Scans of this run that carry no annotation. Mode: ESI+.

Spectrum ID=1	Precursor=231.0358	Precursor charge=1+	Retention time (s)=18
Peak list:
> 56.965 = 185
> 69.034 = 144
> 71.049 = 103
> 73.029 = 165
> 84.960 = 114
> 85.028 = 243
> 97.028 = 184
> 98.975 = 212
> 116.986 = 101
> 131.018 = 94
> 133.034 = 96
> 140.023 = 99
> 149.012 = 106
> 155.018 = 93
> 158.996 = 117
> 161.029 = 121
> 173.029 = 140
> 182.034 = 100
> 182.081 = 112
> 190.986 = 218
> 191.039 = 221
> 200.044 = 171
> 203.040 = 155
> 208.997 = 235
> 212.092 = 115
> 214.107 = 218
> 221.051 = 224
> 231.035 = 1000

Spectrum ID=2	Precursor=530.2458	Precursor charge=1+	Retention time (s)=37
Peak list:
> 66.920 = 22
> 85.028 = 36
> 91.969 = 23
> 99.043 = 24
> 107.086 = 35
> 111.080 = 442
> 112.083 = 28
> 125.097 = 38
> 140.068 = 363
> 141.091 = 34
> 145.050 = 51
> 153.091 = 249
> 171.079 = 29
> 171.102 = 1000
> 172.105 = 94
> 250.917 = 28
> 255.783 = 26
> 447.350 = 59
> 471.991 = 31

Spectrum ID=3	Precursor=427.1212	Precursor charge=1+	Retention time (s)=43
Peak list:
> 140.069 = 264
> 185.984 = 42
> 225.073 = 199
> 265.069 = 42
> 427.121 = 1000

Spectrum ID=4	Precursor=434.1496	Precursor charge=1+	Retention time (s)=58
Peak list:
> 69.028 = 73
> 140.068 = 334
> 175.037 = 360
> 305.733 = 77
> 336.882 = 82
> 351.989 = 85
> 355.276 = 80
> 434.150 = 1000

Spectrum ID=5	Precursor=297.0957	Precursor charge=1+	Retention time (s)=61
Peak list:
> 52.016 = 32
> 84.960 = 38
> 85.029 = 42
> 86.096 = 33
> 91.100 = 31
> 97.029 = 35
> 101.060 = 36
> 105.070 = 38
> 136.062 = 554
> 168.994 = 56
> 170.057 = 1000
> 196.097 = 138
> 205.049 = 36
> 232.928 = 57
> 254.994 = 52
> 257.033 = 58
> 265.073 = 38
> 266.101 = 58
> 279.086 = 56
> 297.095 = 661

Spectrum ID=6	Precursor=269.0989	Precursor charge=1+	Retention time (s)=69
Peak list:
> 53.973 = 27
> 84.960 = 81
> 85.029 = 59
> 95.086 = 58
> 111.080 = 36
> 121.065 = 53
> 136.061 = 36
> 137.059 = 49
> 165.053 = 32
> 181.050 = 58
> 189.054 = 42
> 193.124 = 37
> 194.053 = 58
> 197.043 = 49
> 207.065 = 44
> 237.073 = 42
> 251.091 = 62
> 269.100 = 1000

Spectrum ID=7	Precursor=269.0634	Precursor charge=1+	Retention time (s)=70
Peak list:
> 54.067 = 84
> 83.086 = 111
> 84.960 = 103
> 95.086 = 106
> 97.065 = 97
> 109.101 = 115
> 111.044 = 88
> 121.065 = 114
> 131.049 = 83
> 136.062 = 151
> 177.091 = 89
> 197.042 = 165
> 251.054 = 129
> 251.087 = 100
> 269.063 = 1000

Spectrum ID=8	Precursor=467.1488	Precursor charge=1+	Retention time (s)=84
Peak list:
> 91.925 = 25
> 133.049 = 22
> 137.060 = 1000
> 138.063 = 99
> 140.068 = 100
> 305.100 = 21
> 467.152 = 281

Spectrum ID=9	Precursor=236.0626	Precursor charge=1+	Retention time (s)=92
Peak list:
> 69.034 = 35
> 84.960 = 34
> 85.029 = 41
> 87.044 = 22
> 93.070 = 24
> 97.029 = 38
> 98.975 = 30
> 115.039 = 22
> 121.065 = 188
> 134.096 = 1000
> 135.100 = 124
> 149.060 = 32
> 158.997 = 28
> 175.075 = 34
> 177.055 = 39
> 179.047 = 78
> 189.043 = 23
> 191.070 = 39
> 201.007 = 22
> 213.923 = 55
> 217.134 = 28
> 219.065 = 22
> 236.062 = 24

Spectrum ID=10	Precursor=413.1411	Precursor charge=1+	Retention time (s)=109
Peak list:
> 51.944 = 18
> 71.050 = 28
> 137.060 = 50
> 140.068 = 381
> 151.075 = 39
> 177.055 = 36
> 209.044 = 105
> 266.918 = 29
> 307.749 = 27
> 321.098 = 31
> 413.142 = 1000

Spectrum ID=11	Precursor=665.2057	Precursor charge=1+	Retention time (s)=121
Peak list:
> 185.042 = 54
> 295.078 = 409
> 295.150 = 41
> 296.082 = 43
> 393.116 = 1000
> 394.119 = 195

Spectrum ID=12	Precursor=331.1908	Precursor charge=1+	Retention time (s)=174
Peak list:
> 81.070 = 132
> 87.044 = 118
> 93.070 = 111
> 95.086 = 175
> 107.086 = 233
> 121.101 = 120
> 125.096 = 125
> 131.086 = 117
> 133.101 = 139
> 145.065 = 163
> 147.080 = 660
> 147.117 = 112
> 149.096 = 119
> 161.096 = 110
> 163.076 = 115
> 171.117 = 108
> 173.096 = 164
> 197.096 = 114
> 197.133 = 148
> 213.127 = 120
> 231.138 = 164
> 239.179 = 177
> 257.190 = 117
> 267.174 = 600
> 268.178 = 120
> 285.184 = 418
> 313.179 = 203
> 331.188 = 1000

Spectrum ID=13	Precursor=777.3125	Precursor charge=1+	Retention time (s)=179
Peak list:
> 137.060 = 29
> 159.042 = 1000
> 160.045 = 106
> 165.055 = 52
> 175.037 = 574
> 176.040 = 63
> 204.076 = 65
> 220.071 = 49
> 356.123 = 86
> 384.153 = 52
> 397.163 = 171
> 398.168 = 46
> 428.179 = 52
> 777.309 = 212

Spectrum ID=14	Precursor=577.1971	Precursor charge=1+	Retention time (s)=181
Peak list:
> 121.065 = 36
> 127.075 = 26
> 137.059 = 142
> 143.011 = 34
> 147.044 = 42
> 155.070 = 26
> 161.059 = 27
> 165.055 = 39
> 167.070 = 46
> 175.037 = 34
> 177.055 = 82
> 183.065 = 85
> 202.060 = 35
> 220.103 = 25
> 229.075 = 24
> 257.069 = 34
> 313.103 = 25
> 325.106 = 25
> 383.068 = 216
> 383.116 = 244
> 384.117 = 26
> 397.126 = 32
> 399.144 = 42
> 415.099 = 834
> 415.140 = 518
> 416.093 = 186
> 416.152 = 138
> 577.193 = 1000

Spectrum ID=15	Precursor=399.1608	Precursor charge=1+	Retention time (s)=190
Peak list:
> 81.070 = 53
> 95.086 = 67
> 97.065 = 52
> 107.086 = 115
> 119.085 = 51
> 121.065 = 108
> 121.101 = 63
> 133.101 = 62
> 137.059 = 50
> 149.096 = 49
> 159.117 = 70
> 167.107 = 135
> 231.138 = 52
> 255.174 = 75
> 271.170 = 62
> 273.184 = 77
> 283.169 = 107
> 289.179 = 66
> 299.164 = 75
> 301.179 = 143
> 317.174 = 139
> 319.190 = 153
> 335.186 = 67
> 345.170 = 54
> 347.185 = 125
> 363.181 = 83
> 365.196 = 122
> 399.161 = 1000

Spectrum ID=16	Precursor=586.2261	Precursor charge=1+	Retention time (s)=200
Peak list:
> 121.065 = 23
> 131.049 = 109
> 137.060 = 1000
> 138.063 = 90
> 140.068 = 32
> 161.060 = 35
> 162.067 = 51
> 163.075 = 101
> 165.055 = 50
> 167.070 = 32
> 177.054 = 34
> 219.065 = 57
> 409.127 = 26

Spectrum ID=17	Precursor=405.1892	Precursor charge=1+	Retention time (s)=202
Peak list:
> 71.049 = 61
> 79.055 = 76
> 81.070 = 81
> 91.054 = 53
> 93.070 = 83
> 95.086 = 112
> 99.044 = 52
> 99.081 = 76
> 105.070 = 76
> 107.085 = 105
> 109.101 = 53
> 111.080 = 68
> 119.085 = 56
> 121.065 = 81
> 121.101 = 62
> 123.080 = 80
> 125.096 = 66
> 137.059 = 135
> 137.096 = 57
> 139.076 = 70
> 149.059 = 58
> 151.039 = 112
> 151.076 = 81
> 153.091 = 63
> 167.070 = 115
> 167.106 = 68
> 387.176 = 100
> 405.186 = 1000

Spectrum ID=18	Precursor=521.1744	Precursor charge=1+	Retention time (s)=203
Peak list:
> 107.049 = 130
> 121.028 = 817
> 121.065 = 59
> 122.032 = 51
> 137.060 = 270
> 140.068 = 102
> 167.070 = 209
> 201.091 = 78
> 229.086 = 137
> 231.102 = 136
> 248.083 = 48
> 263.107 = 79
> 276.078 = 59
> 290.093 = 57
> 291.101 = 134
> 293.080 = 56
> 307.096 = 53
> 308.103 = 78
> 319.095 = 94
> 323.127 = 104
> 336.098 = 83
> 337.106 = 57
> 351.122 = 193
> 352.128 = 72
> 353.102 = 76
> 368.126 = 144
> 383.149 = 1000
> 384.152 = 222

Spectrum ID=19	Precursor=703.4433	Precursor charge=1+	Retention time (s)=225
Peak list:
> 167.070 = 20
> 351.216 = 49
> 353.230 = 1000
> 354.233 = 247
> 355.188 = 48
> 369.195 = 34
> 370.197 = 23
> 371.182 = 33
> 372.186 = 28
> 373.198 = 519
> 374.202 = 111
> 375.213 = 41

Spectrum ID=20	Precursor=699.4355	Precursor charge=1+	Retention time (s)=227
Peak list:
> 121.028 = 40
> 137.060 = 26
> 173.118 = 51
> 195.139 = 30
> 213.150 = 26
> 229.075 = 149
> 247.086 = 61
> 269.106 = 128
> 277.217 = 31
> 295.228 = 27
> 315.197 = 27
> 333.174 = 67
> 333.208 = 68
> 347.184 = 60
> 348.184 = 32
> 349.199 = 154
> 350.205 = 31
> 351.180 = 94
> 351.224 = 73
> 353.230 = 254
> 354.234 = 54
> 368.215 = 26
> 369.198 = 1000
> 370.201 = 199
> 373.201 = 31
> 375.216 = 26
> 387.206 = 250
> 388.209 = 39

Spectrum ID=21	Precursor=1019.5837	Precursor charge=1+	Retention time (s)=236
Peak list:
> 337.177 = 399
> 338.180 = 110
> 339.189 = 23
> 355.188 = 1000
> 356.192 = 250
> 357.202 = 50

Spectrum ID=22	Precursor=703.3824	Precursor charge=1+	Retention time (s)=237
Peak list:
> 311.198 = 20
> 353.173 = 79
> 354.176 = 26
> 355.188 = 150
> 356.191 = 28
> 371.183 = 69
> 372.187 = 46
> 373.199 = 1000
> 374.202 = 195

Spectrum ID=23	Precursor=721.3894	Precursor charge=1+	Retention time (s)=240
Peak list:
> 319.097 = 36
> 337.106 = 148
> 349.198 = 43
> 351.124 = 42
> 351.214 = 171
> 352.218 = 148
> 353.174 = 53
> 353.230 = 391
> 354.234 = 140
> 355.188 = 106
> 355.242 = 29
> 357.132 = 26
> 357.203 = 63
> 369.133 = 142
> 369.226 = 29
> 371.183 = 196
> 372.187 = 63
> 373.198 = 211
> 374.202 = 68
> 375.213 = 33
> 387.177 = 91
> 389.191 = 150
> 389.233 = 42
> 390.194 = 124
> 390.236 = 36
> 391.209 = 1000
> 392.212 = 239
> 393.225 = 57

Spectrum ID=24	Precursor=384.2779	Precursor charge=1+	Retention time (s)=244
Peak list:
> 59.061 = 519
> 67.055 = 579
> 81.070 = 513
> 83.086 = 668
> 93.070 = 434
> 95.086 = 1000
> 105.070 = 373
> 107.086 = 513
> 109.101 = 958
> 111.080 = 366
> 119.086 = 387
> 121.101 = 391
> 125.096 = 543
> 133.101 = 472
> 137.096 = 401
> 147.117 = 372
> 163.112 = 372
> 195.100 = 475
> 217.159 = 494
> 223.133 = 374
> 257.190 = 497
> 285.184 = 432
> 303.195 = 590
> 321.205 = 484
> 331.189 = 360
> 331.227 = 554
> 349.201 = 603
> 353.172 = 517

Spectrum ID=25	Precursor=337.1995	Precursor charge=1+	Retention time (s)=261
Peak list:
> 81.070 = 83
> 95.086 = 132
> 99.080 = 121
> 105.070 = 73
> 107.085 = 88
> 109.101 = 108
> 113.096 = 74
> 121.101 = 94
> 133.101 = 78
> 135.081 = 75
> 137.096 = 74
> 145.101 = 94
> 147.117 = 74
> 149.096 = 85
> 159.117 = 110
> 163.112 = 83
> 175.112 = 308
> 187.112 = 245
> 223.094 = 78
> 233.117 = 262
> 245.190 = 86
> 272.209 = 82
> 273.185 = 360
> 291.195 = 158
> 301.179 = 84
> 319.190 = 134
> 319.226 = 123
> 337.198 = 1000

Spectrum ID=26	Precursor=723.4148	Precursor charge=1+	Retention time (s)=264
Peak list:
> 67.055 = 21
> 95.086 = 20
> 323.197 = 66
> 341.209 = 49
> 353.172 = 76
> 355.150 = 114
> 357.202 = 42
> 359.176 = 20
> 359.220 = 458
> 360.223 = 123
> 369.167 = 34
> 371.183 = 35
> 373.198 = 55
> 387.177 = 1000
> 388.180 = 219
> 389.192 = 28
> 389.231 = 288
> 390.235 = 83
> 391.208 = 21

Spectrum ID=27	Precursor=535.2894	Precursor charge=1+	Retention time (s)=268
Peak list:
> 55.055 = 425
> 67.055 = 441
> 69.070 = 369
> 79.054 = 401
> 81.070 = 740
> 83.086 = 574
> 93.070 = 590
> 95.085 = 782
> 97.101 = 881
> 107.086 = 849
> 109.101 = 770
> 119.086 = 451
> 121.101 = 370
> 125.096 = 1000
> 133.101 = 638
> 135.117 = 481
> 151.075 = 441
> 151.112 = 367
> 179.107 = 576
> 189.112 = 379
> 227.128 = 384
> 269.191 = 432
> 291.159 = 643
> 315.196 = 886
> 329.172 = 387
> 333.206 = 758
> 337.141 = 490
> 535.290 = 534

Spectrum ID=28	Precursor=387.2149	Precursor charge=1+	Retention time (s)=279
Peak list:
> 67.055 = 58
> 74.097 = 48
> 79.055 = 52
> 81.070 = 94
> 91.054 = 44
> 93.070 = 81
> 95.049 = 43
> 95.086 = 107
> 99.081 = 47
> 105.070 = 58
> 107.086 = 75
> 109.101 = 64
> 119.086 = 49
> 121.101 = 50
> 123.081 = 46
> 125.096 = 70
> 133.101 = 54
> 139.112 = 43
> 145.101 = 45
> 149.096 = 45
> 151.112 = 50
> 167.070 = 60
> 181.086 = 90
> 183.101 = 49
> 201.091 = 63
> 233.118 = 42
> 293.210 = 59
> 387.215 = 1000

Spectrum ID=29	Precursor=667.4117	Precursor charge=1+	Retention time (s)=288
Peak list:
> 67.055 = 35
> 81.070 = 43
> 83.086 = 34
> 95.086 = 45
> 97.101 = 31
> 107.086 = 40
> 109.101 = 34
> 121.101 = 31
> 125.096 = 37
> 135.080 = 31
> 140.068 = 50
> 153.091 = 71
> 277.215 = 47
> 293.138 = 36
> 293.212 = 57
> 299.200 = 35
> 315.194 = 40
> 333.203 = 412
> 334.207 = 119
> 335.219 = 1000
> 336.223 = 243
> 337.234 = 122
> 339.193 = 49
> 341.304 = 32
> 355.187 = 201
> 356.191 = 50
> 357.203 = 275
> 358.207 = 67

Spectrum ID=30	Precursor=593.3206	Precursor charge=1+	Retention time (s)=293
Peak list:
> 55.055 = 239
> 67.055 = 486
> 69.070 = 251
> 79.054 = 331
> 81.070 = 364
> 83.086 = 353
> 91.054 = 251
> 93.070 = 319
> 95.086 = 545
> 97.101 = 387
> 105.070 = 272
> 107.085 = 404
> 109.101 = 598
> 111.081 = 249
> 119.086 = 278
> 125.096 = 589
> 133.101 = 292
> 149.096 = 313
> 189.112 = 447
> 211.149 = 313
> 213.112 = 267
> 227.127 = 522
> 253.195 = 653
> 269.189 = 282
> 299.199 = 537
> 315.195 = 490
> 317.212 = 324
> 593.322 = 1000

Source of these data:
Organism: Mus musculus
Acquired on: Q Exactive
Preparation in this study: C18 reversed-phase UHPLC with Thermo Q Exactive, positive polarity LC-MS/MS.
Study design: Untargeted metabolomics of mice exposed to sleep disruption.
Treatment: sleep disruption (group not specified)
Strain: C57BL/6N
Method: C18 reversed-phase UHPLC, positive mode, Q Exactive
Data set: ONR MouseStudy
